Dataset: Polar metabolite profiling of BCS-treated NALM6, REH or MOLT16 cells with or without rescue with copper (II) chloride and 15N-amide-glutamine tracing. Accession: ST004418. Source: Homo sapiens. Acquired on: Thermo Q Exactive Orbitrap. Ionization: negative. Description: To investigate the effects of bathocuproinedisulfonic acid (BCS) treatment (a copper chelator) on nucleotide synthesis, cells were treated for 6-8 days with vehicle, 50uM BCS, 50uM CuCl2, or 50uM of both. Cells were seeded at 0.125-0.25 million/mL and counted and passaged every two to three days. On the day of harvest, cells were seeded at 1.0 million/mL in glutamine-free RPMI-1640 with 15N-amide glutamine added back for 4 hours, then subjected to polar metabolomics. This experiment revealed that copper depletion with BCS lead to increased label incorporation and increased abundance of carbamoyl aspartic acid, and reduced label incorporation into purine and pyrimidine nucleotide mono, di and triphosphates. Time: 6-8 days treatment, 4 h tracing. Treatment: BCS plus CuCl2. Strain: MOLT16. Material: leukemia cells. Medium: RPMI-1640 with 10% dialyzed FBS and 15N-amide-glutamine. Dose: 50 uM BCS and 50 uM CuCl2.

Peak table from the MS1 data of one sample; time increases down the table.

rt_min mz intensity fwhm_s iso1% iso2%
12.92 197.998 8.3e5 9 - -
12.92 87.009 4.7e5 5 - -
12.92 197.915 3.3e5 8 - -
12.92 236.999 2.8e5 27 10 -
12.92 198.000 1.8e5 6 - -
12.95 117.021 4.8e5 18 - -
12.95 172.027 3.2e5 50 - -
12.97 134.995 2.1e5 23 - -
12.97 116.980 1.4e5 6 - -
13.03 427.055 4.9e5 20 19 -
13.05 117.988 7.6e5 12 - -
13.05 116.001 2.0e5 46 - -
13.05 116.989 1.8e5 18 - -
13.08 138.967 6.0e5 23 - -
13.08 87.009 6.0e5 12 - -
13.08 96.970 4.8e5 362 - -
13.08 118.989 2.8e5 21 - -
13.08 116.980 1.7e5 17 - -
13.08 278.938 1.4e5 18 - -
13.08 238.968 1.4e5 26 - -
13.08 426.058 1.4e5 20 - -
13.10 256.956 1.2e6 20 - -
13.10 337.042 8.6e5 14 12 -
13.15 157.125 3.0e5 459 - -
13.15 219.176 2.5e5 443 - -
13.15 545.952 2.4e5 18 30 -
13.15 661.944 1.4e5 13 28 19
13.18 521.985 1.4e6 17 13 4
13.18 271.474 5.8e5 18 28 -
13.18 293.016 2.6e5 3 - -
13.18 579.029 2.2e5 13 - -
13.20 543.954 1.4e6 18 26 -
13.20 178.959 1.9e5 27 - -
13.23 141.021 5.3e5 20 - -
13.23 339.034 1.4e5 14 - -
13.25 80.965 4.6e5 141 - -
13.28 345.058 9.6e5 13 13 -
13.30 312.037 5.5e5 15 - -
13.31 219.016 6.1e5 15 - -
13.35 349.042 6.2e5 16 12 -
13.38 518.091 7.1e5 15 22 -
13.38 159.031 1.9e5 15 - -
13.38 289.021 1.8e5 15 13 -
13.41 231.016 2.5e5 14 - -
13.43 245.031 1.9e5 15 14 -
13.43 143.000 1.7e5 40 - -
13.48 346.043 1.5e5 18 - -
13.54 147.032 8.3e5 277 - -
13.54 259.010 2.3e5 15 11 -
13.56 187.967 1.6e5 15 - -
13.59 337.042 5.7e5 26 14 -
13.64 215.998 1.8e5 17 - -
13.66 145.016 1.4e6 165 - -
13.66 229.960 2.9e5 20 - -
13.69 117.021 4.8e5 307 - -
13.69 313.005 3.3e5 66 - -
13.71 370.956 1.4e5 18 16 -
13.73 292.979 2.1e5 14 - -
13.87 345.059 8.8e5 14 13 -
13.87 319.032 4.9e5 18 13 -
13.89 373.042 1.9e5 14 - -
13.92 240.053 6.9e5 12 12 -
13.92 159.529 3.4e5 14 12 -
13.92 364.027 3.2e5 14 9 -
13.92 382.966 1.8e5 75 18 -
13.94 342.045 1.1e6 14 10 3
13.94 216.052 3.3e5 14 - -
13.99 335.063 4.5e5 20 15 -
13.99 273.063 1.6e5 17 14 -
14.01 435.079 1.8e5 35 - -
14.02 424.055 2.8e5 17 - -
14.05 153.114 2.1e5 23 - -
14.05 275.042 1.6e5 20 - -
14.07 217.036 1.4e5 24 - -
14.10 308.027 1.6e5 13 - -
14.12 145.100 1.7e5 23 - -
14.45 347.027 9.8e5 18 15 -
14.50 380.048 1.4e5 74 18 -
14.60 131.084 1.8e6 21 5 -
14.60 369.199 4.7e5 18 13 -
14.60 156.079 1.8e5 21 - -
14.60 301.051 1.8e5 29 - -
14.63 178.061 5.1e5 24 7 -
14.63 235.080 3.6e5 27 - -
14.63 205.096 2.1e5 26 - -
14.63 379.207 2.1e5 16 8 -
14.65 183.114 1.6e6 23 - -
14.65 138.095 3.4e5 21 - -
14.68 172.959 1.3e6 106 - -
14.68 195.088 8.8e5 26 7 -
14.68 154.949 5.5e5 278 - -
14.81 116.930 3.6e5 43 - -
14.86 194.907 3.3e5 43 - -
14.93 254.983 3.2e5 14 8 -
14.93 170.011 1.5e5 145 - -
15.11 214.001 3.9e5 126 - -
15.42 141.021 1.5e5 20 - -
15.65 198.956 1.7e5 331 - -
15.76 298.914 1.8e5 221 - -
15.76 320.896 1.5e5 233 - -
